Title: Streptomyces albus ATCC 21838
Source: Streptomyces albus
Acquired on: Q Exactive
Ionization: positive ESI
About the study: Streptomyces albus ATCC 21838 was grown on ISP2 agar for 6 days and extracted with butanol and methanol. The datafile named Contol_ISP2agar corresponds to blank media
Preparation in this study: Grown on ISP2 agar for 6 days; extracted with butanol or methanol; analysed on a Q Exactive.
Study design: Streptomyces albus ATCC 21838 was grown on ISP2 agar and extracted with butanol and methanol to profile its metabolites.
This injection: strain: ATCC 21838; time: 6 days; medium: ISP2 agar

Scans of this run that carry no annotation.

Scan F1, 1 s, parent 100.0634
mz,intensity
82.0737,18
83.0862,24
85.0402,100

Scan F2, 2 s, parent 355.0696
mz,intensity
91.0579,50
99.1311,6
154.9999,5
268.9787,20
270.2383,6
285.0096,100
355.0695,12

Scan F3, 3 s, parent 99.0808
mz,intensity
81.0705,100
99.0808,29

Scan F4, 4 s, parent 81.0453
mz,intensity
81.0177,10
81.0453,87
81.0704,100

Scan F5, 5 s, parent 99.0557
mz,intensity
81.0704,100
99.0556,28

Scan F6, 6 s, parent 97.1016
mz,intensity
90.3071,26
97.1019,100

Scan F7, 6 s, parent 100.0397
mz,intensity
80.0583,4
82.0738,26
83.0861,22
85.0402,100
100.0398,14

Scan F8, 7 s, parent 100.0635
mz,intensity
82.0738,16
83.0861,20
85.0402,100

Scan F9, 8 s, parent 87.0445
mz,intensity
85.0073,5
87.0445,100

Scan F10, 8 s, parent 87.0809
mz,intensity
84.9381,4
85.0074,100

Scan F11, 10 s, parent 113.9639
mz,intensity
90.9482,100
108.9584,4
113.9639,91

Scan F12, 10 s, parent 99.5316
mz,intensity
80.9456,18
81.0704,14
81.9454,3
83.0860,4
87.0047,7
88.0047,100
90.9481,4
97.0099,31

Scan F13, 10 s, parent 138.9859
mz,intensity
83.0498,2
97.9597,13
113.9637,3
114.9710,3
115.9702,100
116.9722,9
121.0286,13
121.1014,3
138.9859,76

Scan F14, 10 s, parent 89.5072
mz,intensity
87.0045,100
87.5059,2

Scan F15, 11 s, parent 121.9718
mz,intensity
80.9456,94
98.9560,25
116.9664,100

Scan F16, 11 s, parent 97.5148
mz,intensity
86.0071,100
88.9530,9
90.9481,25
92.0071,2
95.0125,3

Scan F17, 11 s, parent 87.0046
mz,intensity
85.0075,2
87.0046,100

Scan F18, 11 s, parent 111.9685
mz,intensity
83.0858,4
88.9529,100
88.9908,21
89.0024,69
98.0075,34
102.0223,7
106.9634,3
107.0009,9
111.9686,63

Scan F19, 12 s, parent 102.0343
mz,intensity
84.0451,6
84.0530,13
88.0235,35
90.0013,12
91.0011,10
97.0079,100

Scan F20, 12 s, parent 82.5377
mz,intensity
80.0350,100

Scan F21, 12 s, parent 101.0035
mz,intensity
82.9424,16
83.0497,100
84.0894,3
89.0024,59
90.0012,9
98.0078,9

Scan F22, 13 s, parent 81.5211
mz,intensity
80.9454,4
81.0176,83
81.0453,6
81.0704,100
82.0142,5

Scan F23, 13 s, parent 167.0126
mz,intensity
84.9602,100
102.9706,9
107.0859,6
115.9701,8
116.9663,5
121.1012,5
125.9863,2
138.9858,8
139.0750,5
141.9867,3
143.9644,11
143.9762,13
143.9999,6
149.0235,14
149.0960,3

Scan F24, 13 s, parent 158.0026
mz,intensity
97.0080,27
102.0918,5
106.9922,93
111.9687,11
125.0026,100
129.9787,3
158.0025,4

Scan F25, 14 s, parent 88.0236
mz,intensity
85.0072,11
86.0072,100
88.0220,44

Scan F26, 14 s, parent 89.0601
mz,intensity
87.0045,100

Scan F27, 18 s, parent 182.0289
mz,intensity
80.9456,4
116.9664,7
119.0494,4
123.0442,8
130.9818,9
136.0757,26
144.9974,7
147.0439,5
156.9974,5
159.0130,100
165.0545,14

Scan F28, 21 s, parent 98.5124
mz,intensity
81.0706,5
87.0046,100
90.9482,8
96.0098,9

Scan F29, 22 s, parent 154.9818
mz,intensity
114.9712,3
115.0868,100
116.9662,2
118.9633,3
128.9866,4
130.9822,2
132.9783,2
133.9773,3
139.0865,6
140.1434,2
143.0018,3

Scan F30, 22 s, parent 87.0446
mz,intensity
87.0046,10
87.0446,100
87.1002,10

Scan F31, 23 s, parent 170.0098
mz,intensity
84.9601,3
116.9664,4
118.9630,5
128.9508,6
128.9834,3
132.9786,26
144.9973,4
146.9938,100
152.0704,11

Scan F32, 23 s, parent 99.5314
mz,intensity
80.9456,5
81.0704,17
83.0860,3
87.0045,5
88.0047,100
90.9482,3
97.0099,28

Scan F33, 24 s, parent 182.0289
mz,intensity
80.9455,6
91.0547,2
98.9561,3
116.9662,12
119.0492,12
123.0442,21
130.9818,22
136.0756,68
140.9660,3
141.0025,2
144.9973,7
147.0439,13
156.9971,8
158.9091,2
158.9767,19
159.0130,100
165.0545,33

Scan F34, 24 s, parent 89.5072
mz,intensity
87.0045,100
87.5059,3

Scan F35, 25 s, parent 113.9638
mz,intensity
90.9481,100
91.0579,3
96.0810,3
108.9585,6
113.9639,75

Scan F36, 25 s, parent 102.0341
mz,intensity
82.0184,4
84.0451,5
84.0531,7
85.0288,5
88.0236,27
90.0011,7
91.0015,5
97.0080,100
99.0064,4

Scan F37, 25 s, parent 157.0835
mz,intensity
83.0497,2
115.0868,100
115.9642,2
118.9635,2
126.9556,7
128.9867,2
132.9787,3
133.9498,4
139.0865,5
157.0835,38

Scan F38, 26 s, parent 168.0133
mz,intensity
80.9456,3
98.9560,2
116.9664,14
120.0809,6
122.0878,5
126.9870,2
130.9819,29
139.9821,7
142.9817,6
144.9609,2
144.9974,100
168.0135,2

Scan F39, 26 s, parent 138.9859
mz,intensity
83.0497,4
93.0702,3
97.9598,12
113.9640,3
114.9710,7
115.9703,100
116.9724,11
121.0285,17
121.1012,3
128.9863,7
138.9859,71

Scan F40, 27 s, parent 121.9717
mz,intensity
80.9456,98
98.9560,25
116.9664,100

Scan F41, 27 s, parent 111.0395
mz,intensity
82.0419,4
83.0497,100
87.0046,4
88.0047,27
91.0549,2
93.0705,3
97.0099,9

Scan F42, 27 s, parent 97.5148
mz,intensity
86.0071,100
88.9529,9
90.9481,18
95.0119,3

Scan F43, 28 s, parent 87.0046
mz,intensity
87.0046,98
87.0445,100
87.0808,9
87.0920,4
87.1003,2

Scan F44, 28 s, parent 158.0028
mz,intensity
97.0080,28
106.9922,92
111.9685,7
116.0708,9
125.0026,100
158.0032,5

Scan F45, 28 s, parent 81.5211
mz,intensity
81.0176,85
81.0340,20
81.0454,5
81.0704,100

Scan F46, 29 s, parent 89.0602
mz,intensity
87.0045,100

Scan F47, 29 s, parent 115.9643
mz,intensity
82.0182,6
88.0763,7
90.9483,8
92.9487,42
93.0371,100
96.0335,7
97.9598,4
98.0063,36
105.0387,16
113.9637,16
115.9635,42

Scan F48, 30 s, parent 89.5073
mz,intensity
87.0046,100
87.5061,3

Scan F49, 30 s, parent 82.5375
mz,intensity
80.0349,100

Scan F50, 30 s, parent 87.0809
mz,intensity
85.0073,9
87.0809,100

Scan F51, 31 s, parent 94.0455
mz,intensity
80.0348,14
82.0142,100
85.9534,8

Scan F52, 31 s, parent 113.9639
mz,intensity
90.9482,100
91.0578,4
108.9586,5
113.9639,89

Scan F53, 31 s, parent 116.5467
mz,intensity
80.9456,64
82.0181,16
84.9601,7
87.0279,3
91.0232,3
93.0370,16
96.0335,50
97.0080,7
98.9560,21
105.0387,100
113.9633,2
114.0438,13
115.0069,28

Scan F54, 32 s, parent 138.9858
mz,intensity
83.0498,3
93.0703,3
97.9598,13
105.0389,2
113.9640,2
114.9711,5
115.9703,100
116.9724,8
121.0286,13
121.0761,3
121.1016,2
138.9859,73

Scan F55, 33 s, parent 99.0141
mz,intensity
80.9456,20
81.0704,19
87.0046,100
88.0047,22
90.9481,13
96.0096,5
97.0099,7

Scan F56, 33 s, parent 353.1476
mz,intensity
133.0170,2
173.0481,4
189.0439,3
191.0589,32
209.0696,7
219.0539,100
237.0643,8
249.1010,2
307.1432,10

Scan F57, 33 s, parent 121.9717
mz,intensity
80.9457,99
98.9560,23
116.9664,100

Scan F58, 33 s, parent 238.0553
mz,intensity
80.9456,11
98.9561,5
116.9664,39
142.9820,20
154.9818,9
156.9974,100
168.9972,2
171.0129,24
179.0185,6
192.1013,2
197.0287,65
215.0393,96

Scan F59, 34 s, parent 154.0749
mz,intensity
80.9455,3
96.0336,9
105.0388,34
112.9715,5
114.0440,5
116.9664,14
125.0543,4
130.9819,100
133.0173,2
154.0749,3

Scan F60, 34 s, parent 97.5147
mz,intensity
86.0071,100
88.9530,17
90.9480,24
95.0121,4

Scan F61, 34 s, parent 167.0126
mz,intensity
84.9602,100
93.0703,3
102.9707,8
107.0858,5
115.9701,11
116.9662,3
118.9629,2
121.0842,19
121.1013,2
125.9862,7
138.9857,6
140.9820,3
141.9779,2
143.9658,7
143.9754,23
149.0234,16
149.1322,3

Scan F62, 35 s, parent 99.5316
mz,intensity
80.9456,28
81.0705,20
81.9456,5
83.0861,4
87.0045,7
88.0047,100
97.0099,36

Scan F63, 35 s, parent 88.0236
mz,intensity
85.0071,12
86.0072,100
88.0222,76

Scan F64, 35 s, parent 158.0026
mz,intensity
97.0080,25
102.0917,4
106.9923,91
111.9687,8
125.0026,100
158.0037,6

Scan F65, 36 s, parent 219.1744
mz,intensity
112.9912,10
115.0069,14
131.0015,10
133.0172,34
147.0327,2
149.0119,4
151.0276,11
171.0328,8
172.9419,2
173.0482,9
189.0432,40
191.0589,100
194.9425,2
195.9425,8
203.1430,9
207.0535,8
209.0697,20
219.1741,85

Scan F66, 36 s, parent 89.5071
mz,intensity
87.0045,100
87.5060,3

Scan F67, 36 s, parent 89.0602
mz,intensity
87.0045,100

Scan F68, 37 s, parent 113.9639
mz,intensity
90.9482,100
91.0580,5
96.0810,2
108.9586,6
113.9639,62

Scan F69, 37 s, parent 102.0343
mz,intensity
84.0531,7
84.0814,23
85.0289,4
88.0236,19
90.0012,23
91.0015,5
97.0079,100

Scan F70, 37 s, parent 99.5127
mz,intensity
80.9456,20
81.0705,19
81.9454,3
83.0862,4
87.0047,6
88.0048,100
90.9482,3
97.0100,34

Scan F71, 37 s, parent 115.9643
mz,intensity
88.0762,10
92.9487,56
93.0371,100
97.9598,6
98.0683,6
113.9642,9
114.0439,8
115.9636,64

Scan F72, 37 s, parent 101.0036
mz,intensity
82.9426,12
83.0497,100
84.0894,3
89.0025,58
90.0012,10
98.0077,25
99.0061,3

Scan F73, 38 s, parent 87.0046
mz,intensity
86.9564,2
87.0046,100
87.0446,50
87.0809,2
87.0923,4

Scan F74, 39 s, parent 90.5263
mz,intensity
84.9462,7
87.0046,21
88.0047,100
88.0236,37
